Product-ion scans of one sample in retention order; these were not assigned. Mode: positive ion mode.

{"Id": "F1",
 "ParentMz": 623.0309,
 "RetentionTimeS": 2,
 "mz": [115.035, 299.749, 351.958, 371.961, 393.967, 425.291, 455.988, 457.987, 475.996, 477.987, 540.006, 541.006, 558.020, 623.031],
 "height": [1220, 1075, 1750, 1139, 2199, 1156, 2022, 1894, 2744, 1718, 7483, 1204, 2199, 9999]}

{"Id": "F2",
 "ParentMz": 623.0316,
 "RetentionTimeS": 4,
 "mz": [232.984, 289.939, 292.923, 393.972, 413.981, 415.965, 455.994, 457.995, 475.996, 477.991, 540.004, 541.006, 558.024, 623.035],
 "height": [3165, 2997, 2550, 3249, 5070, 3446, 6162, 3585, 3081, 7396, 9999, 3165, 7842, 8766]}

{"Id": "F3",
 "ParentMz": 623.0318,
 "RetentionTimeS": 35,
 "mz": [274.931, 333.938, 351.955, 352.841, 393.969, 413.967, 415.962, 455.983, 475.996, 477.786, 477.989, 540.005, 558.025, 623.030],
 "height": [1814, 1649, 2729, 1557, 2198, 1520, 1630, 2455, 4157, 1612, 2326, 9999, 2766, 9142]}

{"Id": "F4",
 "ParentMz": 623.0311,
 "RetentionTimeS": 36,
 "mz": [137.998, 194.130, 245.939, 287.946, 331.956, 332.008, 393.972, 415.975, 455.985, 476.101, 477.989, 540.006, 558.022, 623.033],
 "height": [1309, 1309, 1707, 1423, 1821, 1442, 1726, 2750, 1480, 1270, 4248, 9999, 3130, 6791]}

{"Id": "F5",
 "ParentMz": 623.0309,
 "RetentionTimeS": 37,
 "mz": [268.919, 290.922, 291.945, 331.955, 333.005, 351.966, 393.972, 413.977, 415.977, 455.993, 477.984, 540.008, 558.017, 623.034],
 "height": [1393, 1393, 1762, 2377, 1824, 1495, 2623, 1475, 1537, 1516, 1557, 6677, 1967, 9999]}

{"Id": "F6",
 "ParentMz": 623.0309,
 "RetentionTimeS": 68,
 "mz": [189.965, 226.982, 269.934, 270.019, 287.950, 351.959, 413.973, 415.981, 455.983, 475.993, 477.989, 540.004, 558.016, 623.031],
 "height": [1426, 1613, 1520, 1539, 2140, 1951, 3152, 1576, 2909, 1801, 2965, 9999, 2214, 8986]}

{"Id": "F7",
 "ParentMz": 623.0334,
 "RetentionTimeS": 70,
 "mz": [125.993, 331.947, 351.949, 351.976, 352.960, 393.976, 415.971, 457.978, 475.997, 477.984, 540.007, 541.006, 558.020, 623.035],
 "height": [1758, 1482, 1352, 1955, 1710, 1385, 1758, 1825, 2639, 3421, 6903, 1498, 4136, 9999]}

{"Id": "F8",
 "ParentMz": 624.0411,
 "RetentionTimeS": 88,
 "mz": [331.957, 393.971, 455.981, 475.991, 477.986, 540.004, 558.015, 622.030, 622.107],
 "height": [550, 391, 527, 349, 448, 1874, 444, 9999, 755]}

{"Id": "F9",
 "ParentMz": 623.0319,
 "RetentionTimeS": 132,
 "mz": [186.963, 204.974, 224.816, 272.176, 318.062, 331.958, 411.976, 413.975, 477.990, 540.006, 541.018, 558.016, 559.020, 623.030],
 "height": [985, 985, 1000, 1060, 955, 1015, 1015, 1227, 1166, 9999, 1288, 1363, 1030, 4560]}

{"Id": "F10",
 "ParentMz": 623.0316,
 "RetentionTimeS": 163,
 "mz": [126.999, 274.928, 284.036, 336.949, 362.260, 373.969, 393.969, 415.962, 415.985, 477.993, 540.004, 541.012, 558.022, 623.027],
 "height": [1572, 1572, 1937, 1641, 1686, 3349, 5193, 1913, 1754, 4262, 8245, 2255, 2119, 9999]}

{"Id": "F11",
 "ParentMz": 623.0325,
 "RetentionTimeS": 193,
 "mz": [264.848, 289.948, 353.110, 373.965, 393.968, 404.286, 413.975, 415.969, 455.989, 477.988, 540.006, 542.006, 558.020, 623.036],
 "height": [1167, 1491, 1167, 1297, 1556, 1443, 2675, 1200, 1330, 1151, 4458, 1799, 2042, 9999]}

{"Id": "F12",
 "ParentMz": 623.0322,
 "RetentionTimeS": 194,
 "mz": [125.992, 206.974, 239.184, 269.940, 331.951, 393.974, 413.976, 447.674, 455.990, 477.992, 540.007, 541.015, 558.013, 623.028],
 "height": [2156, 2036, 2126, 2276, 2786, 4341, 2604, 2365, 3893, 9490, 9999, 2844, 6918, 8502]}

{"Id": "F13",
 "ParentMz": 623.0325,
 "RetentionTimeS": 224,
 "mz": [290.014, 331.945, 352.946, 375.962, 413.980, 415.976, 455.987, 475.999, 477.985, 540.007, 541.010, 558.014, 559.024, 623.028],
 "height": [4511, 2362, 2239, 2178, 2485, 3405, 4632, 3282, 3589, 6105, 2700, 6167, 3190, 9999]}

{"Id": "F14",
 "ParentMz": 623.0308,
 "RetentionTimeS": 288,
 "mz": [80.950, 113.971, 168.006, 213.119, 288.952, 349.971, 353.951, 415.977, 477.011, 477.985, 540.002, 558.013, 620.302, 623.029],
 "height": [3061, 3190, 3319, 2759, 2370, 2543, 2370, 3878, 2413, 5560, 6294, 2673, 2586, 9999]}

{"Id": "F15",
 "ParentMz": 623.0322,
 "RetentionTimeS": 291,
 "mz": [245.924, 273.141, 290.922, 351.957, 355.935, 372.985, 391.966, 415.971, 475.983, 477.988, 478.030, 540.005, 558.005, 623.035],
 "height": [2885, 2608, 2963, 3990, 2568, 3081, 2845, 3003, 3121, 6006, 2608, 9999, 2726, 8259]}

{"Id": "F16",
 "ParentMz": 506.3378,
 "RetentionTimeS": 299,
 "mz": [123.118, 124.079, 136.116, 296.917, 322.216, 342.979, 355.928, 367.740, 368.988, 374.165, 430.275, 433.009, 487.073, 506.339],
 "height": [8081, 6410, 7821, 7054, 7182, 6798, 7054, 6410, 6926, 7182, 7565, 7693, 7437, 9999]}

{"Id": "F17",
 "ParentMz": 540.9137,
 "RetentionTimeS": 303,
 "mz": [153.000, 154.011, 200.956, 202.954, 210.065, 352.948, 354.946, 379.033, 380.037, 381.030, 381.077, 382.034, 538.916, 540.912],
 "height": [4299, 1459, 2588, 2159, 3015, 7118, 7802, 8246, 5039, 9999, 1848, 3657, 2549, 3794]}

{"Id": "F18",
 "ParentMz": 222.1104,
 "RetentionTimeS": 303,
 "mz": [77.040, 92.061, 107.050, 115.058, 120.049, 125.042, 128.051, 135.046, 152.049, 153.045, 154.065, 170.066, 176.073, 179.061],
 "height": [1673, 1059, 1229, 1144, 1186, 1229, 1229, 2140, 1102, 2246, 1694, 1334, 1038, 9999]}

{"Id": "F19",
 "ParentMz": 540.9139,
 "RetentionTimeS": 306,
 "mz": [153.001, 200.955, 210.069, 226.058, 352.948, 353.949, 354.946, 355.948, 379.033, 380.033, 381.031, 382.038, 538.914, 540.915],
 "height": [1998, 2008, 5092, 1485, 8349, 1517, 7968, 2719, 5922, 2834, 9999, 2500, 2510, 3598]}

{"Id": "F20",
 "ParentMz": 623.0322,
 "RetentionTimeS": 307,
 "mz": [247.939, 274.941, 413.971, 415.971, 455.992, 456.045, 470.929, 475.994, 477.990, 496.440, 540.006, 558.012, 620.046, 623.028],
 "height": [1807, 1654, 2673, 4810, 2952, 1909, 1604, 3615, 8348, 2164, 9999, 3029, 1654, 6640]}

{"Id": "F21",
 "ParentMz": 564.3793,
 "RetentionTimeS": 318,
 "mz": [151.008, 209.090, 270.058, 290.698, 290.990, 314.981, 321.855, 354.269, 365.977, 407.225, 445.075, 468.133, 550.307, 564.386],
 "height": [3875, 4046, 3090, 4156, 3484, 3484, 2640, 3427, 2808, 2978, 2922, 2640, 2808, 9999]}

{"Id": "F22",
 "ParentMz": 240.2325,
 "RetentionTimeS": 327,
 "mz": [68.005, 103.046, 128.953, 130.065, 158.064, 159.068, 160.075, 168.084, 172.077, 173.089, 184.015, 184.077, 185.079, 186.094],
 "height": [1058, 1104, 951, 1993, 1288, 9999, 1043, 1687, 3603, 966, 1074, 9677, 3681, 1150]}

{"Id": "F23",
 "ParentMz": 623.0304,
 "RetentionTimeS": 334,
 "mz": [243.948, 275.921, 354.792, 393.967, 403.818, 413.973, 415.980, 475.994, 477.986, 493.194, 540.007, 558.020, 621.419, 623.031],
 "height": [2107, 1405, 1598, 1840, 1598, 1429, 2736, 2301, 2834, 1429, 9999, 5449, 9763, 9982]}

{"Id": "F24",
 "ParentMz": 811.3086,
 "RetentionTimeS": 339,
 "mz": [409.164, 425.137, 426.140, 427.137],
 "height": [876, 9999, 1434, 1271]}

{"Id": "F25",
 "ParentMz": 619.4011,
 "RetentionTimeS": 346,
 "mz": [125.987, 269.935, 307.947, 352.946, 455.986, 456.022, 457.992, 471.248, 475.991, 477.992, 540.007, 540.999, 558.043, 619.399],
 "height": [2253, 2641, 2571, 2289, 3591, 2289, 2534, 2182, 3239, 3486, 9999, 3203, 2253, 2394]}

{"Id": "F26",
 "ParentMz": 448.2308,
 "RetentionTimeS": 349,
 "mz": [69.897, 127.073, 133.065, 134.069, 143.124, 169.049, 175.119, 297.133, 316.829, 334.949, 335.186, 362.264, 380.319, 383.867],
 "height": [1177, 916, 9999, 1832, 1252, 1140, 878, 1215, 1196, 972, 934, 1028, 860, 916]}

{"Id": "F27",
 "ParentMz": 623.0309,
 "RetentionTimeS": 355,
 "mz": [105.982, 332.008, 393.968, 395.019, 413.994, 415.978, 453.086, 455.990, 475.993, 477.987, 540.006, 541.012, 541.075, 623.030],
 "height": [1639, 1667, 3630, 1855, 2796, 2473, 1667, 1694, 1882, 2636, 9918, 1855, 1694, 9999]}

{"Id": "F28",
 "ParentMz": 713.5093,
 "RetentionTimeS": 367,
 "mz": [282.280, 283.282, 297.292, 299.307, 300.309],
 "height": [2234, 431, 489, 9999, 2031]}

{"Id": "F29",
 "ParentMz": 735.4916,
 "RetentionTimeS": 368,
 "mz": [151.011, 151.150, 160.960, 217.937, 299.928, 306.289, 321.278, 323.305, 324.313, 405.169, 437.194, 438.194, 439.196, 533.028],
 "height": [663, 868, 651, 617, 766, 674, 640, 2423, 663, 720, 9999, 3747, 948, 685]}

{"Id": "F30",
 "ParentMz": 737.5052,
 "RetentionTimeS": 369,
 "mz": [182.152, 191.773, 298.292, 321.290, 431.913, 437.194, 438.194, 439.207, 440.204, 616.284, 639.314, 644.015, 671.406, 737.500],
 "height": [615, 514, 488, 648, 522, 9999, 2802, 707, 572, 606, 514, 514, 522, 4824]}

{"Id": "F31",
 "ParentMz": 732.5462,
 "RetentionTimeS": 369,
 "mz": [86.096, 115.037, 136.074, 258.146, 291.214, 298.948, 299.302, 304.872, 304.906, 423.261, 437.192, 438.198, 441.062, 556.063],
 "height": [1034, 1000, 1155, 931, 2103, 1069, 1120, 1000, 931, 1103, 9999, 2103, 983, 965]}

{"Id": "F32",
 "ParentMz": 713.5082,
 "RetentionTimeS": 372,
 "mz": [117.089, 145.150, 151.847, 233.169, 282.281, 283.283, 297.289, 299.307, 300.309, 300.354, 320.181, 438.200, 568.364, 636.958],
 "height": [658, 691, 781, 1182, 3122, 658, 602, 9999, 5864, 680, 646, 646, 602, 602]}

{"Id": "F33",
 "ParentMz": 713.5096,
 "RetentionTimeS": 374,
 "mz": [117.095, 133.060, 140.904, 175.142, 233.173, 280.277, 282.280, 297.293, 299.304, 300.312, 324.149, 437.188, 438.190, 449.860],
 "height": [748, 710, 851, 954, 697, 929, 2710, 1239, 9999, 1355, 723, 735, 954, 748]}

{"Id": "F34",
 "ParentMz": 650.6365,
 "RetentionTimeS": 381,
 "mz": [120.080, 136.125, 269.748, 301.283, 308.080, 308.295, 309.298, 317.108, 323.304, 325.321, 326.326, 327.329, 397.222, 437.787],
 "height": [1005, 1305, 1217, 1446, 1199, 2152, 1799, 1482, 1182, 9999, 4057, 1499, 1005, 987]}

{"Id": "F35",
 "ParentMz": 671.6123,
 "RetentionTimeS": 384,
 "mz": [184.075, 268.959, 285.002, 325.313, 347.302, 349.314, 361.266, 367.016, 503.128, 565.226, 595.843, 611.039, 611.285, 666.486],
 "height": [1507, 1333, 1623, 1449, 9999, 1535, 1797, 1507, 1421, 1507, 1449, 1333, 1362, 1710]}

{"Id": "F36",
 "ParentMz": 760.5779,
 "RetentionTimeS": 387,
 "mz": [149.029, 184.072, 185.077, 199.162, 226.159, 236.105, 404.997, 409.116, 437.190, 533.289, 577.041, 607.036, 614.991, 698.478],
 "height": [1578, 9999, 1184, 1316, 1600, 1096, 1754, 1272, 1184, 1316, 1426, 1184, 1382, 1162]}

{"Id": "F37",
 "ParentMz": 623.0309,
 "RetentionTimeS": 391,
 "mz": [119.000, 125.993, 289.947, 353.210, 385.031, 413.990, 455.980, 476.012, 477.981, 485.359, 540.008, 558.014, 621.414, 623.031],
 "height": [2467, 2372, 2563, 2083, 2242, 3846, 2051, 3590, 2949, 2211, 9999, 4358, 3524, 8716]}

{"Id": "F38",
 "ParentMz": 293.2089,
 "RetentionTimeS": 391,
 "mz": [115.056, 145.057, 149.063, 158.070, 159.069, 160.076, 166.072, 168.082, 172.073, 177.068, 183.070, 184.075, 185.081, 198.092],
 "height": [1422, 1378, 1089, 1289, 1133, 1267, 1067, 3156, 1289, 1555, 1200, 9999, 5400, 1067]}

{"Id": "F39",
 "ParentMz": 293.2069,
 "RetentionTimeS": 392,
 "mz": [80.948, 107.048, 128.045, 159.069, 160.073, 168.077, 183.068, 183.099, 184.076, 185.086, 196.071, 198.094, 206.042, 254.133],
 "height": [1362, 1262, 1202, 3608, 1182, 1764, 1262, 1262, 9999, 5790, 1222, 1323, 1222, 1302]}

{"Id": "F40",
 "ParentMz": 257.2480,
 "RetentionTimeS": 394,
 "mz": [93.058, 118.067, 119.074, 131.000, 146.062, 147.047, 147.068, 168.992, 174.053, 175.064, 186.054, 187.058, 188.070, 191.184],
 "height": [795, 735, 674, 1012, 2697, 723, 5288, 711, 759, 9999, 2337, 771, 2639, 711]}

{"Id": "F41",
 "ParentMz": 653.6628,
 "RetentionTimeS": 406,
 "mz": [173.969, 211.107, 237.224, 310.311, 311.319, 316.196, 325.321, 327.337, 328.340, 329.341, 405.166, 575.195, 578.174, 601.261],
 "height": [392, 392, 379, 3137, 1037, 359, 804, 9999, 1855, 565, 406, 419, 366, 419]}

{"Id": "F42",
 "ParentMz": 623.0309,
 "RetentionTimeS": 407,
 "mz": [103.861, 168.071, 208.970, 227.924, 310.314, 311.948, 349.979, 475.998, 477.981, 540.010, 558.021, 598.117, 621.415, 623.030],
 "height": [2634, 2290, 2519, 2251, 9119, 2863, 2405, 3509, 3090, 7786, 3738, 2442, 4616, 9999]}

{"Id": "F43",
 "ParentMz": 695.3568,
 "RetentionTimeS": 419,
 "mz": [149.097, 184.072, 249.157, 327.337, 334.138, 353.357, 353.397, 354.343, 406.871, 525.225, 526.231, 543.288, 575.294, 695.359],
 "height": [1784, 1396, 1396, 1373, 1350, 1442, 1144, 1213, 1282, 9999, 2265, 1305, 1716, 3271]}

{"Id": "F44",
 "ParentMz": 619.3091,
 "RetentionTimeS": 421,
 "mz": [153.132, 184.069, 310.310, 319.224, 320.263, 327.335, 349.975, 353.023, 393.974, 413.971, 455.977, 475.998, 540.005, 619.309],
 "height": [2961, 1561, 2145, 1958, 1701, 2798, 1538, 1678, 1515, 2541, 1888, 2307, 7387, 9999]}

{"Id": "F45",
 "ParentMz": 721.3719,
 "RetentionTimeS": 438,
 "mz": [89.060, 109.097, 133.088, 184.075, 241.255, 426.214, 525.225, 525.286, 526.227, 528.254, 577.515, 578.521, 719.491, 721.378],
 "height": [1389, 1349, 1745, 1786, 1587, 1369, 9999, 1627, 1944, 1428, 1647, 1745, 2361, 5893]}

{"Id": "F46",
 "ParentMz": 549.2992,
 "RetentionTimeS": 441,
 "mz": [104.993, 116.992, 131.086, 149.017, 222.163, 233.114, 235.208, 252.151, 252.893, 274.141, 310.229, 379.169, 380.171, 517.312],
 "height": [1804, 1553, 1369, 1393, 1506, 3264, 1324, 1416, 1301, 1324, 1346, 9999, 3174, 1438]}

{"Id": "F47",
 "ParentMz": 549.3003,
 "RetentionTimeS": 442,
 "mz": [88.043, 120.093, 149.025, 150.026, 190.997, 215.103, 233.113, 379.170, 380.055, 380.172, 381.160, 425.213, 477.035, 549.306],
 "height": [889, 763, 900, 865, 672, 1207, 1959, 9999, 843, 2186, 684, 820, 649, 774]}

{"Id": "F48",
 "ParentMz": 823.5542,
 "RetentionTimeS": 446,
 "mz": [357.191, 381.263, 527.320, 528.323, 529.328],
 "height": [344, 757, 9999, 3340, 1051]}

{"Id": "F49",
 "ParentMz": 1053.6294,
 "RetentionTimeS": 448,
 "mz": [283.227, 342.276, 350.251, 357.370, 379.169, 527.320, 527.389, 547.312, 549.302, 550.304, 551.245, 551.310, 552.311, 553.240],
 "height": [528, 477, 605, 630, 1278, 784, 571, 579, 9999, 3025, 494, 698, 477, 503]}

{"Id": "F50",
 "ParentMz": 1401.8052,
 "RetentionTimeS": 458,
 "mz": [332.089, 560.925, 699.708, 701.407, 718.371, 723.388, 723.481, 723.567, 724.399, 724.538, 725.407, 725.557, 726.408, 735.565],
 "height": [615, 783, 867, 2098, 741, 9999, 881, 657, 3357, 713, 909, 713, 685, 671]}

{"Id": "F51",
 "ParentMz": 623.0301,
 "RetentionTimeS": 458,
 "mz": [95.090, 220.209, 290.949, 319.224, 329.973, 393.968, 413.971, 415.970, 477.982, 540.007, 541.012, 619.441, 621.451, 623.027],
 "height": [3013, 2552, 2803, 4686, 2552, 2510, 3933, 2677, 2761, 9666, 2761, 3180, 3806, 9999]}

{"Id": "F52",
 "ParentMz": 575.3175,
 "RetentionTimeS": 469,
 "mz": [104.994, 176.073, 233.117, 234.117, 288.132, 292.056, 297.331, 349.930, 357.892, 379.171, 379.216, 379.788, 380.170, 575.317],
 "height": [1880, 598, 1041, 627, 617, 579, 579, 608, 637, 9999, 1254, 665, 3664, 1649]}

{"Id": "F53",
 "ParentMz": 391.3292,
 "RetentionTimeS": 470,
 "mz": [105.067, 114.094, 129.105, 149.024, 150.043, 151.077, 172.943, 184.075, 264.271, 335.273, 344.327, 389.248, 389.319, 391.329],
 "height": [1155, 1534, 916, 856, 1036, 956, 1116, 1016, 1573, 1215, 1075, 876, 1274, 9999]}

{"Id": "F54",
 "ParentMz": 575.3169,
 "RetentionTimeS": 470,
 "mz": [104.992, 115.947, 116.996, 149.018, 159.089, 204.135, 233.115, 242.120, 242.284, 275.103, 311.919, 379.171, 380.172, 575.320],
 "height": [1382, 500, 975, 932, 568, 432, 2042, 466, 475, 500, 568, 9999, 1618, 432]}

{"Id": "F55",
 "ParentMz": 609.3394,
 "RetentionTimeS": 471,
 "mz": [108.092, 114.088, 115.088, 131.120, 165.079, 222.174, 275.221, 313.068, 370.354, 379.164, 440.832, 553.323, 575.304, 609.337],
 "height": [1027, 997, 967, 2160, 876, 815, 815, 815, 891, 1752, 815, 891, 936, 9999]}

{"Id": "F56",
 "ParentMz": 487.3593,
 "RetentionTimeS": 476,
 "mz": [93.069, 136.057, 189.161, 231.104, 306.710, 344.843, 386.128, 394.224, 428.030, 449.257, 449.961, 469.312, 485.350, 487.360],
 "height": [850, 1013, 820, 820, 850, 864, 730, 581, 954, 581, 596, 641, 730, 9999]}

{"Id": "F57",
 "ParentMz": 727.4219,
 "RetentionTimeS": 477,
 "mz": [111.049, 184.075, 239.159, 315.108, 377.264, 435.308, 436.309, 531.274, 581.363, 625.356, 667.492, 725.511, 725.564, 727.424],
 "height": [564, 1250, 784, 1365, 1013, 3056, 2141, 1299, 1878, 531, 842, 564, 596, 9999]}

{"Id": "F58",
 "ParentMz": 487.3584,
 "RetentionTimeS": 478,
 "mz": [113.060, 205.125, 238.109, 264.265, 279.232, 373.218, 379.144, 379.826, 386.999, 391.309, 396.960, 420.011, 426.168, 487.360],
 "height": [665, 899, 1133, 1367, 935, 917, 737, 881, 1187, 701, 863, 1511, 1061, 9999]}

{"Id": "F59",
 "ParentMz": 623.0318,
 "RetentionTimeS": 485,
 "mz": [263.161, 286.178, 331.962, 334.949, 351.954, 475.989, 477.988, 522.052, 540.003, 541.003, 541.561, 558.013, 559.029, 623.027],
 "height": [2012, 2169, 3332, 2232, 2263, 2924, 3394, 2074, 9999, 2704, 2735, 3174, 3143, 7796]}

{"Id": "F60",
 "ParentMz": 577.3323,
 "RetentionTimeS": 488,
 "mz": [104.991, 215.120, 233.114, 243.129, 310.758, 335.954, 336.329, 359.198, 379.170, 380.173, 381.180, 407.203, 408.209, 577.331],
 "height": [1197, 647, 994, 724, 560, 540, 560, 550, 9999, 2114, 511, 2663, 888, 917]}

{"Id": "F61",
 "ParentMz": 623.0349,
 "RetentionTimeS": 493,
 "mz": [87.997, 125.991, 252.242, 264.267, 334.902, 349.974, 393.977, 395.974, 415.972, 477.984, 540.008, 541.015, 558.020, 623.031],
 "height": [4230, 4296, 4167, 6990, 4038, 4230, 3975, 4230, 5447, 9424, 9999, 4488, 6732, 9171]}

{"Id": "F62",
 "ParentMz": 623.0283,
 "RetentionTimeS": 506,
 "mz": [184.075, 247.998, 289.947, 310.128, 351.291, 413.973, 455.982, 475.997, 477.987, 535.270, 540.008, 558.018, 602.266, 623.037],
 "height": [6711, 3724, 6275, 3073, 4890, 2943, 3853, 3724, 3550, 3635, 9999, 3465, 2943, 6405]}

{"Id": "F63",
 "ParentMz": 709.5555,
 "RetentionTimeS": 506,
 "mz": [163.148, 172.139, 181.159, 184.074, 185.078, 199.168, 200.172, 323.298, 340.307, 352.695, 353.266, 354.266, 379.281, 380.279],
 "height": [1179, 1179, 3174, 2524, 2209, 1329, 1229, 1130, 1130, 1196, 9999, 1295, 7592, 2076]}

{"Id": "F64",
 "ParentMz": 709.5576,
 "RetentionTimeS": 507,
 "mz": [86.098, 114.088, 153.058, 153.109, 163.149, 184.072, 231.164, 257.099, 293.120, 294.125, 352.255, 353.268, 354.271, 379.283],
 "height": [1738, 1688, 1763, 1889, 2392, 3979, 1814, 1864, 1914, 1712, 1914, 7631, 1738, 9999]}

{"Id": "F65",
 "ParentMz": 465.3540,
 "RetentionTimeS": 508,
 "mz": [95.088, 102.091, 119.095, 134.087, 153.126, 163.108, 179.106, 210.968, 223.067, 312.133, 353.230, 368.351, 406.346, 465.354],
 "height": [969, 1136, 1099, 1061, 1210, 1043, 1210, 1155, 1061, 987, 2141, 3127, 1024, 9999]}

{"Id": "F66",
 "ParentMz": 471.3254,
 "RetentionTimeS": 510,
 "mz": [102.091, 119.089, 145.088, 217.040, 224.003, 251.044, 264.272, 312.288, 328.312, 368.351, 369.356, 429.302, 454.382, 471.329],
 "height": [1207, 1837, 1391, 1759, 1207, 1339, 1339, 1207, 1444, 2414, 1627, 1391, 1784, 9999]}

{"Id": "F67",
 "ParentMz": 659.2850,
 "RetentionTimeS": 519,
 "mz": [115.080, 137.131, 221.142, 259.124, 265.155, 372.954, 382.846, 450.151, 452.977, 520.504, 522.270, 555.987, 566.640, 659.285],
 "height": [1193, 1540, 1474, 1171, 933, 1692, 933, 1084, 1301, 998, 1150, 1041, 1214, 9999]}

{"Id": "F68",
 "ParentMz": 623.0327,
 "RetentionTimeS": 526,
 "mz": [115.085, 122.942, 160.079, 252.271, 264.267, 334.913, 395.971, 477.990, 478.065, 479.000, 540.003, 541.003, 558.018, 623.033],
 "height": [2601, 3089, 2885, 3375, 4839, 2601, 3739, 3375, 2601, 3942, 9999, 5323, 2724, 3782]}

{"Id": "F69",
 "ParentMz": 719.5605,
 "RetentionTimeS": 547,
 "mz": [95.086, 104.106, 184.074, 185.077, 186.078, 239.232, 308.301, 309.292, 339.283, 577.518, 578.520, 579.533],
 "height": [666, 424, 9999, 464, 403, 381, 321, 406, 360, 3747, 1366, 385]}

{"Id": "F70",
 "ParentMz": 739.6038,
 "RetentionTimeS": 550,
 "mz": [184.073, 185.077, 186.078, 381.298, 382.299, 383.297, 388.217, 495.984, 559.475, 577.518, 682.477, 682.609, 684.527, 737.453],
 "height": [4855, 1537, 1872, 9999, 5463, 882, 867, 1066, 944, 928, 1431, 913, 882, 1202]}

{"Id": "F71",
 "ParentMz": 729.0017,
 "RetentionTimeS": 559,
 "mz": [101.100, 116.088, 175.134, 184.075, 186.124, 203.123, 276.158, 557.309, 589.550, 591.541, 639.171, 685.430, 686.442, 727.481],
 "height": [1921, 1970, 3669, 9999, 2610, 1576, 1921, 1551, 1970, 2610, 1774, 5615, 4458, 1871]}

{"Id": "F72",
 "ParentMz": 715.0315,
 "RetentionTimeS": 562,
 "mz": [117.091, 175.133, 184.075, 186.124, 215.146, 233.177, 291.217, 389.248, 407.297, 575.500, 576.498, 577.517, 577.667, 578.519],
 "height": [3759, 2778, 8119, 2350, 1623, 1723, 1709, 1525, 1282, 2719, 1296, 9999, 983, 1866]}

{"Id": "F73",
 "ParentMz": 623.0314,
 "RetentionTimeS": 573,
 "mz": [158.086, 264.270, 264.301, 265.252, 265.274, 274.943, 282.277, 299.299, 476.992, 540.007, 558.015, 620.570, 621.370, 623.032],
 "height": [2518, 6240, 4043, 2766, 2801, 2518, 5638, 2482, 3759, 9999, 4788, 2836, 3547, 7868]}

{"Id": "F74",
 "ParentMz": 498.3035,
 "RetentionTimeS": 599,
 "mz": [123.122, 175.009, 175.106, 199.137, 218.095, 324.181, 336.807, 349.280, 413.227, 452.299, 453.302, 453.408, 454.297, 498.304],
 "height": [778, 595, 755, 709, 732, 618, 583, 687, 606, 9999, 4028, 641, 2002, 3466]}

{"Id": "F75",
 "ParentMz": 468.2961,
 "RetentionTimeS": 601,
 "mz": [113.031, 121.101, 178.033, 193.193, 283.283, 288.189, 366.392, 412.181, 412.294, 425.279, 426.300, 440.296, 441.299, 468.302],
 "height": [1295, 1219, 1600, 1181, 1086, 1086, 1162, 1257, 1105, 2837, 1086, 9999, 1828, 1638]}

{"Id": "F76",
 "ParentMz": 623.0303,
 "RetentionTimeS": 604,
 "mz": [264.267, 265.271, 282.284, 369.309, 415.974, 429.289, 475.982, 477.989, 540.003, 558.020, 619.372, 620.455, 621.389, 623.030],
 "height": [9999, 2704, 2154, 2129, 2297, 2416, 2033, 2799, 4257, 2345, 2704, 2847, 1962, 3374]}

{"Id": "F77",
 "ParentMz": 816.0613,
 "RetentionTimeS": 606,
 "mz": [117.089, 184.072, 203.128, 207.996, 233.176, 273.190, 617.600, 632.625, 634.616, 635.630, 796.666, 797.665, 813.570, 813.666],
 "height": [2387, 9999, 1450, 1599, 1471, 2430, 1642, 1813, 3518, 1599, 1898, 1833, 1514, 1535]}

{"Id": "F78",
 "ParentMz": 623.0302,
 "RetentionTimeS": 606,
 "mz": [146.964, 252.265, 264.272, 265.273, 287.949, 393.970, 475.990, 477.987, 540.006, 558.023, 577.417, 620.359, 621.419, 623.034],
 "height": [2731, 3369, 6562, 4080, 2270, 3511, 2802, 4929, 9823, 4115, 2377, 2695, 3191, 9999]}

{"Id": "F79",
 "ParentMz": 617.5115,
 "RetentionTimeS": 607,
 "mz": [121.098, 123.098, 179.042, 192.177, 248.919, 268.294, 331.013, 431.660, 445.380, 547.400, 580.359, 613.970, 615.577, 617.504],
 "height": [6896, 8048, 6205, 6205, 8732, 7242, 8502, 6896, 7127, 7472, 6666, 7818, 8163, 9999]}

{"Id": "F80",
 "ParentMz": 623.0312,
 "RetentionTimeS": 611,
 "mz": [190.904, 203.129, 259.207, 264.268, 264.317, 281.299, 317.091, 604.605, 619.368, 619.567, 620.375, 620.583, 621.485, 623.032],
 "height": [2878, 2519, 3158, 9999, 2519, 2479, 2560, 4197, 3720, 3200, 3518, 4239, 2920, 9720]}

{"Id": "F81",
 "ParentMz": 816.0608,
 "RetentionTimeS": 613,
 "mz": [117.091, 175.137, 184.074, 185.077, 188.119, 215.142, 215.179, 233.176, 616.600, 617.607, 634.617, 635.619, 796.666, 816.052],
 "height": [4148, 2014, 9999, 1991, 1798, 3044, 1942, 2014, 2134, 2278, 1919, 3286, 3574, 2302]}

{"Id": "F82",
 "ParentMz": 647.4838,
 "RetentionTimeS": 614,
 "mz": [72.905, 99.085, 105.071, 250.259, 252.263, 262.251, 263.249, 264.269, 265.268, 282.276, 283.186, 335.216, 391.254, 647.480],
 "height": [1501, 1426, 1312, 1216, 1426, 2281, 1255, 9999, 3630, 1692, 1293, 1977, 1634, 4848]}

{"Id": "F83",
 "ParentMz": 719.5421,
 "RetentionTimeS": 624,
 "mz": [106.858, 163.167, 184.077, 215.166, 235.156, 253.099, 425.505, 481.313, 550.056, 577.521, 578.528, 591.486, 717.014, 717.529],
 "height": [1743, 1876, 4074, 2467, 1822, 2145, 1795, 1743, 1743, 9999, 8256, 2627, 1849, 2010]}

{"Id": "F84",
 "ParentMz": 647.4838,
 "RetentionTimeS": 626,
 "mz": [237.095, 262.248, 264.266, 268.300, 282.324, 302.177, 307.190, 335.227, 365.715, 549.472, 587.558, 624.894, 630.602, 647.484],
 "height": [2138, 3354, 9999, 1974, 2040, 2335, 2007, 2040, 2073, 2401, 2829, 1908, 2236, 8090]}

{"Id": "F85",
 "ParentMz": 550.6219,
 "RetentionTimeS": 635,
 "mz": [86.098, 165.074, 174.141, 205.193, 251.141, 281.302, 282.281, 299.304, 311.273, 313.277, 324.710, 371.159, 377.203, 550.628],
 "height": [2135, 2920, 1649, 1676, 1514, 1487, 1730, 1432, 1621, 1999, 1351, 1460, 1432, 9999]}

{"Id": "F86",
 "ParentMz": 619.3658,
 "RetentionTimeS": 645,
 "mz": [129.129, 150.067, 168.171, 330.857, 338.242, 345.194, 362.316, 416.299, 540.008, 558.021, 575.351, 616.570, 617.339, 619.366],
 "height": [3042, 3042, 3349, 3144, 2990, 3401, 3195, 3349, 8866, 5053, 3557, 3042, 3349, 9999]}

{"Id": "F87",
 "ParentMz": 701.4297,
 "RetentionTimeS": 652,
 "mz": [184.073, 184.102, 185.074, 195.046, 206.934, 248.126, 264.271, 359.221, 452.283, 502.495, 560.567, 579.589, 605.546, 701.430],
 "height": [2978, 1124, 774, 803, 803, 817, 3125, 876, 949, 861, 832, 817, 1124, 9999]}

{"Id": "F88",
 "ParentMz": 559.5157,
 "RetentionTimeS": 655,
 "mz": [90.975, 95.088, 158.964, 162.996, 269.250, 309.088, 321.281, 382.352, 399.308, 515.315, 556.384, 557.440, 557.500, 559.511],
 "height": [1306, 1008, 1231, 1288, 1175, 1008, 1175, 1194, 1157, 2295, 1045, 1100, 2798, 9999]}

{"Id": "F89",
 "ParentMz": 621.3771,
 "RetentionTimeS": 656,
 "mz": [135.113, 192.180, 204.977, 224.009, 264.269, 282.280, 313.179, 315.182, 455.988, 553.389, 558.009, 618.371, 619.360, 619.426],
 "height": [3496, 3786, 3979, 3252, 7719, 3300, 9999, 3591, 4370, 5292, 3835, 3447, 6650, 3447]}

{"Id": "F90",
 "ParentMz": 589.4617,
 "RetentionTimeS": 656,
 "mz": [189.005, 206.774, 211.084, 215.152, 264.272, 309.332, 362.987, 429.277, 449.472, 458.459, 583.385, 586.536, 587.546, 587.651],
 "height": [1183, 1346, 1081, 1245, 1919, 1285, 1266, 1388, 1510, 1224, 1183, 1266, 9999, 1632]}

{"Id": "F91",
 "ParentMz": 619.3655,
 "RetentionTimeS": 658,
 "mz": [217.119, 264.270, 313.179, 335.270, 393.971, 540.000, 541.298, 558.009, 559.462, 616.564, 616.600, 617.466, 617.574, 619.365],
 "height": [2007, 3249, 3725, 1975, 2484, 2961, 2007, 2517, 2007, 2134, 3440, 2197, 2070, 9999]}

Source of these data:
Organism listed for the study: Homo sapiens
Instrument: maXis
Preparation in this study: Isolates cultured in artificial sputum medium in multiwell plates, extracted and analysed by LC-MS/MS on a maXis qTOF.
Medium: artificial sputum medium
Material: culture
Title: CF Strains ASM Media
